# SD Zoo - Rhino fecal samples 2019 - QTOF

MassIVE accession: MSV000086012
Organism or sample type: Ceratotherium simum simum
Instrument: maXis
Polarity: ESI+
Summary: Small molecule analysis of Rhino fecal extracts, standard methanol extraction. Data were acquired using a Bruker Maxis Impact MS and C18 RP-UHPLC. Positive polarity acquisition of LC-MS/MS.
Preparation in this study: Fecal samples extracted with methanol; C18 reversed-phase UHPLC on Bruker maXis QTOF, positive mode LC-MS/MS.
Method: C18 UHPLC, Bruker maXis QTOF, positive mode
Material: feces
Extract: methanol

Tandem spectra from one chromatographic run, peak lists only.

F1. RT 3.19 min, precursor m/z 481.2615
**major [over 50%]** 481.263
**moderate [15 to 50%]** 162.056
**minor [up to 15%]** 123.046 140.070 165.055 177.052 225.087 235.108 237.091 251.071 251.122 257.085 283.089 295.149 297.080 317.144 324.090 465.164

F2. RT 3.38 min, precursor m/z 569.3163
**major [over 50%]** 569.316
**minor [up to 15%]** 123.042 125.028 137.022 137.062 147.045 149.058 153.051 161.059 191.066 227.069 297.075 299.153 301.068 311.150 329.113 339.084 341.075 357.102 488.160 567.273 567.321

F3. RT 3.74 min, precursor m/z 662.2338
**major [over 50%]** 295.097
**moderate [15 to 50%]** 267.103 296.101
**minor [up to 15%]** 249.094 268.107 313.108

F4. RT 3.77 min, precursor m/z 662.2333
**major [over 50%]** 295.097
**moderate [15 to 50%]** 267.103 296.098
**minor [up to 15%]** 249.092 268.107 285.116 297.096 313.106

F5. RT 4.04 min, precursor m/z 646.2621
**major [over 50%]** 434.172
**moderate [15 to 50%]** 138.091 180.102 313.155 422.173 435.180 460.152 461.161 601.266 627.258
**minor [up to 15%]** 193.050 271.146 287.107 287.146 289.117 297.126 314.157 315.137 423.170 541.237 609.246 628.256

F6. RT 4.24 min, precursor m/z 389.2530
**major [over 50%]** 389.252
**minor [up to 15%]** 93.070 105.069 137.094 151.107 309.119 324.106

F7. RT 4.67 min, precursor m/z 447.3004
**major [over 50%]** 105.071 107.087 137.022 137.097 145.029 147.118 149.060 151.114 165.095 217.159 430.298 445.227 445.257
**moderate [15 to 50%]** 123.041 135.115 159.113 177.058 197.131 199.112 199.154 267.182 310.221

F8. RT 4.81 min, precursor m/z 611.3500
**major [over 50%]** 168.102
**moderate [15 to 50%]** 150.092 275.176 293.188
**minor [up to 15%]** 108.082 123.085 128.074 169.087 169.105 193.089 233.161 276.175 294.189 425.196 483.230 609.303 609.359 609.437

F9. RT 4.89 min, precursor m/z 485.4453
**major [over 50%]** 485.446
**minor [up to 15%]** 109.103 114.103 121.064 133.103 145.102 147.117 157.102 159.118 161.132 171.115 189.128 231.177 251.089 362.343 380.357 381.358 398.363 404.363 469.337 483.256 483.305

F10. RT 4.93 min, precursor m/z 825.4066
**major [over 50%]** 148.113
**moderate [15 to 50%]** 147.044 825.409
**minor [up to 15%]** 123.083 133.086 149.118 161.067 177.059 221.084 237.114 319.094 369.193 409.138 822.244 823.253

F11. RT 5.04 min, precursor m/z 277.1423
**major [over 50%]** 201.048 219.057
**minor [up to 15%]** 173.053 201.000 215.087 220.066 234.068 250.063 251.067 261.053

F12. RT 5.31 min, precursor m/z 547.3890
**major [over 50%]** 547.389
**moderate [15 to 50%]** 310.239 334.253 397.322
**minor [up to 15%]** 107.086 114.103 143.122 194.161 209.077 264.233 306.255 309.253 327.269 335.253 352.265 380.293 394.315 398.325 531.333 544.321 544.386 545.346

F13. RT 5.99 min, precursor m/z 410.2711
**major [over 50%]** 238.256
**moderate [15 to 50%]** 239.258 256.265
**minor [up to 15%]** 84.082 257.269 336.237 392.262 410.272

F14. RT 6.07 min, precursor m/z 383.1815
**major [over 50%]** 116.003 121.064 121.102 123.081 124.085 163.113 165.057 177.089 179.071 209.081 365.206

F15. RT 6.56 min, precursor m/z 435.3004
**major [over 50%]** 155.072
**moderate [15 to 50%]** 89.061 111.046 157.088 173.082
**minor [up to 15%]** 83.050 101.096 107.071 113.061 127.076 145.125 156.075 161.134 163.134 217.109 255.211 256.221 261.137 273.226 317.197

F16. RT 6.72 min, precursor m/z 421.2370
**major [over 50%]** 146.984 321.146 421.238
**moderate [15 to 50%]** 203.045 221.057
**minor [up to 15%]** 95.087 123.045 133.104 141.089 159.117 239.097 256.188 322.144 365.276 383.171 419.187

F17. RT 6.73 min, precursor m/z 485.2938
**major [over 50%]** 313.279
**moderate [15 to 50%]** 314.283
**minor [up to 15%]** 97.064 98.984 109.103 155.010 165.092 173.024 175.151 179.111 181.082 181.121 189.089 209.083 225.163 237.108 247.060 295.161 353.198 483.281 483.347

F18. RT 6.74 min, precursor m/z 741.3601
**major [over 50%]** 741.355
**minor [up to 15%]** 137.057 211.098 237.115 251.121 291.234 341.158 367.189 421.238 422.247 427.240 445.246 661.450 739.409

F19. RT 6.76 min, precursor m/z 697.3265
**major [over 50%]** 697.332
**minor [up to 15%]** 123.041 133.091 163.111 181.087 197.080 209.077 209.122 238.117 295.157 411.215 421.235 695.434

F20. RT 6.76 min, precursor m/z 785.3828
**major [over 50%]** 785.384
**minor [up to 15%]** 123.081 133.087 291.235 295.167 311.148 369.195 385.192 421.251 783.534

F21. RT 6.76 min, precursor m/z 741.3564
**major [over 50%]** 741.357
**minor [up to 15%]** 95.086 123.044 133.086 159.115 197.079 209.083 223.096 307.158 385.186 421.238 552.368 738.517 739.330 739.524

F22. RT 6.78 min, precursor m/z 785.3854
**major [over 50%]** 785.384
**minor [up to 15%]** 177.091 211.097 237.115 325.164 373.156 411.227 421.230 783.387

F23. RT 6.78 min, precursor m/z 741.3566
**major [over 50%]** 741.356
**minor [up to 15%]** 123.044 137.063 165.090 179.071 193.087 221.152 247.214 267.124 275.162 283.119 291.230 437.217 705.431 739.430 739.504

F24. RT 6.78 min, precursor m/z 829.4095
**major [over 50%]** 829.406
**minor [up to 15%]** 407.210 425.226 728.467

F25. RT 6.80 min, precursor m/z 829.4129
**major [over 50%]** 829.410
**minor [up to 15%]** 133.087 138.910 177.113 311.184 357.216 729.479

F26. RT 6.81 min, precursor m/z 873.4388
**major [over 50%]** 873.437
**minor [up to 15%]** 133.085 177.111 223.097 247.215 291.240 409.197 423.202 772.520 773.509 837.508 870.423

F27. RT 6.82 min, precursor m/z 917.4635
**major [over 50%]** 917.465
**minor [up to 15%]** 309.176 353.206 816.518 817.543

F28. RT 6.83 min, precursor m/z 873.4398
**major [over 50%]** 873.439
**minor [up to 15%]** 89.059 133.086 181.089 411.222 503.368 554.960 772.500 773.494 816.001 838.009 870.437

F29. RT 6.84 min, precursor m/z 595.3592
**major [over 50%]** 595.357
**minor [up to 15%]** 121.067 133.088 166.092 189.047 221.147 237.113 259.102 291.234 301.160 408.208 451.239 495.268 551.332 551.836 552.343 566.001 566.336 566.673 592.394 593.361 593.687

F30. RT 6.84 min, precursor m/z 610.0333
**major [over 50%]** 610.031
**minor [up to 15%]** 89.061 133.086 147.081 166.093 177.113 247.206 291.237 295.153 407.208 408.220 451.237 573.351 573.852 580.677 580.797 581.002 581.342 607.299 607.393 608.023 608.357

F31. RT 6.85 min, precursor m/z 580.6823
**major [over 50%]** 580.679
**minor [up to 15%]** 89.061 121.102 124.081 133.087 144.080 165.093 177.112 193.087 209.118 251.088 331.177 407.210 411.218 451.236 495.263 529.323 529.834 530.332 551.329 578.667 579.006

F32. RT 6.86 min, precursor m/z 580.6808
**major [over 50%]** 580.680
**minor [up to 15%]** 89.061 121.066 123.080 133.088 165.092 166.092 177.113 247.210 251.084 291.229 353.191 407.209 411.222 451.235 495.258 529.313 539.292 551.322 556.648 578.658 579.015

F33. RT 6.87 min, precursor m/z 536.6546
**major [over 50%]** 536.652
**moderate [15 to 50%]** 221.049 534.650 534.984
**minor [up to 15%]** 89.059 121.065 133.088 135.085 147.083 163.115 167.035 177.095 177.116 193.050 279.153 363.185 407.207 427.221 451.230 485.292 495.261 507.303

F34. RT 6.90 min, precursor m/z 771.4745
**major [over 50%]** 771.472
**minor [up to 15%]** 89.061 121.065 123.043 124.085 133.087 177.114 188.103 210.122 247.209 248.211 291.235 451.241 495.265 705.431 705.941 706.425 727.952 728.452 768.468 768.975 769.482

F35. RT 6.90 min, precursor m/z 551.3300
**major [over 50%]** 551.334
**minor [up to 15%]** 89.061 91.057 102.069 121.065 133.086 144.082 177.114 193.121 209.082 237.112 247.211 265.104 295.164 305.172 315.190 407.209 451.236 465.239 523.281 549.329 549.654

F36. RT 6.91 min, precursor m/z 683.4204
**major [over 50%]** 683.416
**minor [up to 15%]** 89.061 102.070 121.065 124.081 133.088 135.082 144.079 147.083 155.099 165.095 177.115 237.115 247.208 248.209 291.235 451.233 495.260 640.365 680.412 680.912 681.476

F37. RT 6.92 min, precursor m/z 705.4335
**major [over 50%]** 705.431
**minor [up to 15%]** 89.060 121.065 133.087 144.079 155.100 165.096 166.092 177.113 188.109 221.143 247.207 291.233 407.209 419.227 451.236 495.255 639.886 661.403 661.901 662.393 702.424

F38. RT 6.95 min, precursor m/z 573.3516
**major [over 50%]** 573.350
**minor [up to 15%]** 80.055 89.062 102.069 121.066 133.087 134.093 165.090 181.080 183.104 188.107 247.206 287.146 407.209 451.241 479.333 507.302 510.280 530.286 570.336 570.840 571.349

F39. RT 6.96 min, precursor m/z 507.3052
**major [over 50%]** 83.089 89.061 109.063 121.066 123.117 127.039 133.088 139.079 181.125 271.163 339.294 407.210 451.237 495.280 504.303 505.295 505.349
**moderate [15 to 50%]** 165.093 175.033 197.082 199.098 452.225

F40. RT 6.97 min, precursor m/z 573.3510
**major [over 50%]** 573.349
**minor [up to 15%]** 89.060 119.087 123.044 133.087 137.059 147.082 149.096 164.120 165.092 237.110 247.208 248.212 281.134 291.233 311.152 495.262 570.336 570.834 571.340 571.394 571.846

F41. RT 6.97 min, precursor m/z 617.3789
**major [over 50%]** 617.376
**minor [up to 15%]** 121.067 125.989 133.087 177.113 247.208 269.940 289.950 291.235 331.955 333.956 393.975 413.982 415.982 455.992 475.996 477.995 537.306 540.013 558.034 614.358 615.414

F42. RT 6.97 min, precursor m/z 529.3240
**major [over 50%]** 529.323
**minor [up to 15%]** 97.066 121.065 123.041 133.085 135.117 137.058 139.011 169.090 187.148 197.088 199.094 237.115 247.208 265.135 451.232 495.262 526.318 526.388 527.217 527.331 527.378

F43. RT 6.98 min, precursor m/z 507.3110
**major [over 50%]** 95.088 155.075 177.113 197.079 237.115 243.122 247.209 271.153 291.231 353.214 365.208 381.204 495.268 504.295 504.803 505.316

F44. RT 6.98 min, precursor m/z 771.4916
**major [over 50%]** 771.494
**minor [up to 15%]** 97.064 123.040 137.059 181.085 197.084 219.139 255.127 291.237 705.417 728.961 768.466 769.476 769.586

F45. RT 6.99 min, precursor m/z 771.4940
**major [over 50%]** 771.496
**minor [up to 15%]** 768.463

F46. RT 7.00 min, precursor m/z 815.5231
**major [over 50%]** 815.522
**minor [up to 15%]** 133.086

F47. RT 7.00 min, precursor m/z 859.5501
**major [over 50%]** 859.549
**minor [up to 15%]** 109.071 133.090 137.056 193.084 223.099 242.068 251.129 283.123 351.177 381.197 499.356 857.482

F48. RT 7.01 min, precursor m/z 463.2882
**major [over 50%]** 111.042 171.065 271.155 337.167 461.335
**moderate [15 to 50%]** 95.085 121.067 123.044 137.136 149.065 160.123 183.098 197.085 197.119 199.096 407.312 443.289 460.275 460.778 461.253

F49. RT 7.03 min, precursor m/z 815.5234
**major [over 50%]** 815.523
**minor [up to 15%]** 123.043 193.087 199.151 221.145 265.180 292.236 337.167

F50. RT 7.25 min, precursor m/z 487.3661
**major [over 50%]** 487.364
**minor [up to 15%]** 83.087 97.066 121.064 123.120 157.105 175.149 185.130 195.102 209.082 471.316 485.276 485.332

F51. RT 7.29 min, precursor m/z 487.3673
**major [over 50%]** 487.366
**minor [up to 15%]** 123.044 135.120 145.105 149.131 159.120 161.134 166.057 175.114 175.147 201.162 211.096 223.100 471.311 484.354 485.327 485.369

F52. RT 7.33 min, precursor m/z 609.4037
**major [over 50%]** 609.405
**minor [up to 15%]** 123.040 181.086 209.080 291.112 309.129 607.366 607.413

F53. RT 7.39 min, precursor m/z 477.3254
**major [over 50%]** 477.325
**minor [up to 15%]** 95.086 109.103 111.045 149.138 153.099 161.097 165.098 175.149 177.093 179.106 191.183 209.192 215.179 235.133 397.349 415.363 417.321 459.347 475.347

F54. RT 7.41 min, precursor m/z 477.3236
**major [over 50%]** 477.325
**minor [up to 15%]** 107.085 133.104 135.118 147.117 153.090 159.117 185.133 191.108 191.182 195.103 247.168 299.245 369.349 397.357 457.342 474.347 475.348

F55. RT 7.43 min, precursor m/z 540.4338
**major [over 50%]** 340.325
**moderate [15 to 50%]** 283.266 341.328 540.435
**minor [up to 15%]** 81.070 109.107 123.043 123.118 181.090 209.084 221.116 237.113 251.125 267.127 284.267 293.172 295.147 300.294 342.332 481.374 537.353 538.405

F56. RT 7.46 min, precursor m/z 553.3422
**major [over 50%]** 553.342
**moderate [15 to 50%]** 441.215
**minor [up to 15%]** 95.085 109.103 123.042 135.116 137.096 181.081 207.069 235.131 253.139 267.122 295.158 311.108 313.237 535.394 551.270 551.367

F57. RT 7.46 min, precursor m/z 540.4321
**major [over 50%]** 340.326
**moderate [15 to 50%]** 283.268 341.327 540.436
**minor [up to 15%]** 81.072 102.093 123.121 165.094 173.132 193.084 195.106 235.135 251.128 263.130 277.147 284.268 295.152 300.297 342.328 351.178 366.341 537.267

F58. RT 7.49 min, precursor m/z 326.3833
**major [over 50%]** 326.382
**moderate [15 to 50%]** 186.225
**minor [up to 15%]** 95.088 107.086 121.062 175.039 187.228 237.112 267.125

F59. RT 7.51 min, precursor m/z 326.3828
**major [over 50%]** 326.382
**moderate [15 to 50%]** 186.224
**minor [up to 15%]** 139.078 184.208 187.226

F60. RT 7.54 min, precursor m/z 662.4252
**major [over 50%]** 662.426
**moderate [15 to 50%]** 476.277 589.366 590.369
**minor [up to 15%]** 150.054 222.113 263.139 277.155 335.203 363.194 377.212 435.252 462.264 463.266 477.281 534.320 535.323 543.356 548.335 549.343 591.368 605.358
